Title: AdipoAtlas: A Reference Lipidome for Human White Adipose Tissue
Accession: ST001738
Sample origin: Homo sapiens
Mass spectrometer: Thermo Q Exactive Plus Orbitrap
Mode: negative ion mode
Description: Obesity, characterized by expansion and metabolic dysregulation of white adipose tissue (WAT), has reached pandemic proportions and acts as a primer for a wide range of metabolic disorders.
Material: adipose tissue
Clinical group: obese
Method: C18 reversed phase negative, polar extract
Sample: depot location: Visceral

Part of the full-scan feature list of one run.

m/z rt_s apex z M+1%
112.986 504 2.8e6 - -
174.956 504 3.1e6 - -
112.986 505 2.7e6 - -
112.986 508 2.6e6 - -
212.075 508 1.5e6 - -
174.956 509 3.2e6 - -
212.075 511 1.5e6 - -
132.868 515 2.1e6 - -
212.075 516 1.5e6 - -
132.868 516 2.1e6 - -
279.233 516 1.8e6 1 18
158.975 516 1.5e6 - -
174.956 517 3.2e6 - -
212.075 519 1.5e6 - -
174.956 520 3.2e6 - -
112.986 520 2.7e6 - -
174.956 529 3.2e6 - -
212.075 529 1.5e6 - -
112.986 530 2.8e6 - -
212.075 533 1.5e6 - -
112.986 537 2.7e6 - -
212.075 537 1.5e6 - -
132.868 541 2.0e6 - -
112.986 542 2.9e6 - -
132.868 544 2.0e6 - -
132.868 544 2.0e6 - -
212.075 546 1.5e6 - -
112.986 550 2.9e6 - -
174.956 551 3.2e6 - -
212.075 554 1.6e6 - -
112.986 554 2.8e6 - -
174.956 556 3.3e6 - -
441.203 556 3.3e6 1 27
112.986 558 2.9e6 - -
112.986 560 3.0e6 - -
132.868 561 2.3e6 - -
212.075 561 1.5e6 - -
426.359 561 7.2e6 1 27
416.330 561 2.2e6 1 26
174.956 563 3.2e6 - -
212.075 565 1.5e6 - -
112.986 565 2.9e6 - -
132.868 567 2.2e6 - -
112.986 571 2.9e6 - -
242.943 573 1.3e6 - -
112.986 575 2.8e6 - -
212.075 575 1.3e6 - -
174.956 577 3.3e6 - -
112.986 577 2.9e6 - -
212.075 578 1.4e6 - -
132.868 580 2.1e6 - -
212.075 582 1.5e6 - -
112.986 584 3.0e6 - -
132.868 585 2.2e6 - -
132.868 586 2.3e6 - -
212.075 590 1.5e6 - -
112.986 593 2.7e6 - -
132.868 594 2.0e6 - -
112.985 596 2.9e6 - -
174.956 597 3.2e6 - -
212.075 597 1.6e6 - -
174.956 600 3.4e6 - -
158.975 600 1.5e6 - -
112.985 602 3.1e6 - -
174.956 605 3.9e6 - -
112.985 605 3.5e6 - -
134.865 605 1.3e6 - -
132.868 607 2.5e6 - -
112.985 608 3.8e6 - -
134.865 608 1.4e6 - -
478.367 608 1.2e7 1 28
281.248 608 4.4e6 - -
505.386 608 3.2e6 1 27
490.402 608 2.1e6 1 11
158.975 608 1.9e6 - -
488.395 611 4.6e7 1 30
281.248 611 5.1e6 1 26
442.390 611 3.2e6 1 26
132.868 614 2.6e6 - -
158.975 615 1.8e6 - -
112.985 616 3.7e6 - -
134.865 616 1.4e6 - -
132.868 617 2.5e6 - -
212.075 617 1.7e6 - -
112.985 618 3.3e6 - -
174.956 622 3.3e6 - -
132.868 623 2.4e6 - -
212.075 623 1.6e6 - -
112.986 630 3.0e6 - -
132.868 630 2.4e6 - -
212.075 633 1.5e6 - -
112.986 634 3.1e6 - -
212.075 637 1.4e6 - -
174.956 637 3.3e6 - -
174.956 643 3.3e6 - -
112.986 644 3.2e6 - -
132.868 646 2.5e6 - -
242.943 646 1.3e6 - -
112.986 647 3.2e6 - -
132.868 649 2.4e6 - -
